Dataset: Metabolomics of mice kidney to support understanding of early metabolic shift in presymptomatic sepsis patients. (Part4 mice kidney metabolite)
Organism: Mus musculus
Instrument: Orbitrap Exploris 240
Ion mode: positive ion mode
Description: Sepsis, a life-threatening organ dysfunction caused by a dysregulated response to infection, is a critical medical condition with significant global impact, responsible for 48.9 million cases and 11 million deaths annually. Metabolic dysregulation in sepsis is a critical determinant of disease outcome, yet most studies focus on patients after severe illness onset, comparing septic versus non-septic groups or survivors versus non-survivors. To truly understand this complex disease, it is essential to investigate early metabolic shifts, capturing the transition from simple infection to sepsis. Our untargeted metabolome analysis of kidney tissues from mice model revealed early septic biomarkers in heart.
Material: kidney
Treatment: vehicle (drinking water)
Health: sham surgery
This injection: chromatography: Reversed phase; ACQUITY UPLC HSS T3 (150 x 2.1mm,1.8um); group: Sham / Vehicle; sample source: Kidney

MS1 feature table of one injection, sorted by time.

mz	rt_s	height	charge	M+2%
760.464	580	1.3e6	1	13
309.204	581	2.4e6	1	-
203.128	581	1.6e6	1	-
217.143	581	1.5e6	1	-
716.437	581	1.2e6	1	12
185.117	581	1.0e6	-	-
231.159	581	7.5e5	-	-
397.305	581	3.5e5	-	-
672.411	582	1.0e6	1	13
628.385	584	7.8e5	1	-
318.264	584	6.7e5	-	-
584.359	584	6.0e5	1	-
372.347	584	3.7e5	-	-
540.332	585	3.7e5	1	-
444.362	586	6.1e5	1	-
343.332	594	7.6e5	1	-
285.242	597	3.3e5	-	-
590.322	598	8.6e5	1	-
463.131	599	2.1e6	1	24
480.157	599	6.0e5	1	26
371.101	599	5.8e5	1	-
445.120	599	4.7e5	1	25
297.082	599	4.3e5	-	-
223.064	599	3.9e5	-	-
167.055	599	3.0e5	-	-
526.293	601	5.1e5	1	-
566.322	602	7.0e5	1	-
402.358	603	1.9e6	1	-
542.322	603	1.1e6	1	-
272.258	603	1.3e6	1	-
502.293	603	1.0e6	1	-
353.230	603	4.1e5	1	-
294.240	603	3.3e5	-	-
228.232	609	9.9e5	1	-
299.258	613	7.6e5	1	-
313.274	613	4.3e5	1	-
261.242	616	5.6e5	-	-
568.340	617	1.0e6	1	-
363.172	617	7.1e5	1	-
385.154	617	4.5e5	-	-
326.269	618	3.7e5	1	-
283.263	618	4.1e5	1	-
325.235	619	3.3e5	-	-
370.295	621	6.7e5	1	-
544.340	621	6.6e5	1	-
414.322	622	3.2e5	1	-
520.340	624	1.1e6	1	-
570.356	624	5.9e5	1	-
471.237	626	3.2e5	-	-
364.342	626	3.4e5	-	-
371.101	628	6.7e5	1	17
228.232	631	3.9e5	-	-
688.521	632	3.5e5	-	-
488.325	634	5.6e5	1	-
600.468	635	5.5e5	1	-
408.368	635	4.1e5	1	-
379.238	636	4.6e5	1	-
250.086	636	2.9e5	-	-
496.340	637	7.4e5	1	-
546.356	638	1.5e6	1	6
303.253	639	1.9e6	1	-
194.115	639	7.8e5	-	-
341.209	639	5.4e5	1	-
285.242	640	1.7e6	1	-
172.133	640	8.3e5	1	-
468.390	640	5.3e5	-	-
532.352	642	5.6e5	1	-
452.395	642	5.3e5	1	-
705.437	644	3.2e5	2	-
644.495	645	4.5e5	-	-
683.424	646	4.0e5	2	-
600.468	647	5.7e5	-	-
368.425	647	3.3e5	-	-
661.411	647	5.5e5	2	-
556.442	649	6.6e5	-	-
496.421	649	6.2e5	1	-
639.398	649	5.5e5	2	-
87.082	650	5.8e5	-	-
617.385	651	7.2e5	2	-
512.416	651	6.2e5	-	-
336.326	652	3.0e5	1	-
595.372	653	8.9e5	2	-
424.363	653	3.8e5	-	-
573.359	655	8.9e5	2	-
97.076	655	1.2e6	-	-
540.447	655	4.1e5	1	-
551.345	657	9.0e5	2	-
399.359	658	4.7e5	1	-
529.332	659	7.8e5	2	-
732.547	660	3.4e5	1	-
507.319	661	5.2e5	2	-
688.521	662	4.3e5	1	-
253.214	663	8.1e5	1	-
255.232	663	4.2e5	-	-
485.306	663	3.5e5	-	-
485.809	663	3.4e5	-	-
644.495	664	6.4e5	1	-
522.356	665	2.9e6	1	5
600.468	665	9.0e5	1	-
908.551	665	3.4e5	1	-
496.340	666	3.0e5	-	-
556.442	667	1.1e6	1	-
391.284	668	2.8e6	1	4
413.266	668	1.1e6	1	-
864.527	668	4.2e5	1	-
512.416	669	1.3e6	1	-
820.500	671	4.4e5	1	-
468.390	671	1.4e6	1	-
292.285	671	3.6e5	-	-
275.258	672	2.1e6	1	-
654.332	673	1.7e6	1	8
424.363	673	1.4e6	1	-
659.288	673	3.2e5	-	-
380.337	673	1.0e6	1	-
363.311	673	6.6e5	1	-
776.473	673	3.7e5	1	-
336.311	674	6.5e5	1	-
319.284	674	1.1e6	1	-
732.448	675	3.5e5	1	-
269.248	676	3.2e5	-	-
688.421	678	3.2e5	1	-
702.537	688	4.4e5	1	-
658.510	689	6.6e5	1	-
614.484	692	8.1e5	1	-
570.458	692	1.0e6	1	-
553.408	692	5.7e5	1	-
526.432	695	1.0e6	1	-
661.312	695	3.0e5	-	-
482.405	697	8.8e5	1	-
698.264	699	1.0e6	-	-
438.379	699	6.3e5	-	-
255.232	700	4.4e5	1	-
315.253	701	4.4e5	-	-
678.338	703	4.4e5	-	-
284.331	703	4.9e5	1	-
699.268	704	3.3e5	-	-
702.537	705	3.6e5	1	-
371.316	705	1.2e6	-	-
554.176	705	1.1e6	1	28
371.101	705	5.7e5	1	18
393.298	705	2.9e5	1	-
372.319	707	2.9e5	-	-
614.484	711	6.8e5	1	-
430.389	711	6.8e5	1	-
570.458	712	9.1e5	1	-
677.335	713	1.4e6	-	-
660.309	713	8.5e5	-	-
682.290	713	2.3e6	1	-
526.431	715	9.5e5	1	-
482.405	717	7.7e5	1	-
300.290	719	3.8e5	-	-
598.453	724	3.0e5	1	-
554.429	726	3.5e5	1	18
510.400	730	2.9e5	1	-
278.245	732	9.9e5	1	-
570.458	737	3.0e5	-	-
526.432	739	2.8e5	-	-
482.405	743	3.1e5	1	-
313.274	745	1.0e6	1	-
438.379	745	3.0e5	-	-
353.266	745	3.7e6	1	3
331.284	745	9.6e5	1	-
369.240	745	3.1e5	-	-
479.371	746	3.6e5	-	-
289.274	746	2.9e5	-	-
427.303	747	2.9e5	1	-
584.473	766	3.3e5	1	-
540.447	769	4.2e5	-	-
496.421	773	4.0e5	1	-
452.395	775	3.7e5	1	-
282.279	776	1.3e6	1	-
304.261	776	3.5e5	-	-
239.237	781	1.1e6	1	-
362.327	781	9.6e5	1	-
374.307	781	8.0e5	1	-
806.570	781	3.8e5	1	-
691.529	782	5.1e5	1	-
388.323	782	4.6e5	1	-
379.263	782	4.4e5	-	-
496.421	803	2.8e5	-	-
496.421	839	2.9e5	1	-
654.259	861	6.3e5	-	-
670.233	861	3.1e5	1	-
649.304	865	3.6e5	1	-
312.326	880	2.9e6	-	-
313.330	882	6.3e5	-	-
362.298	894	5.1e5	2	-
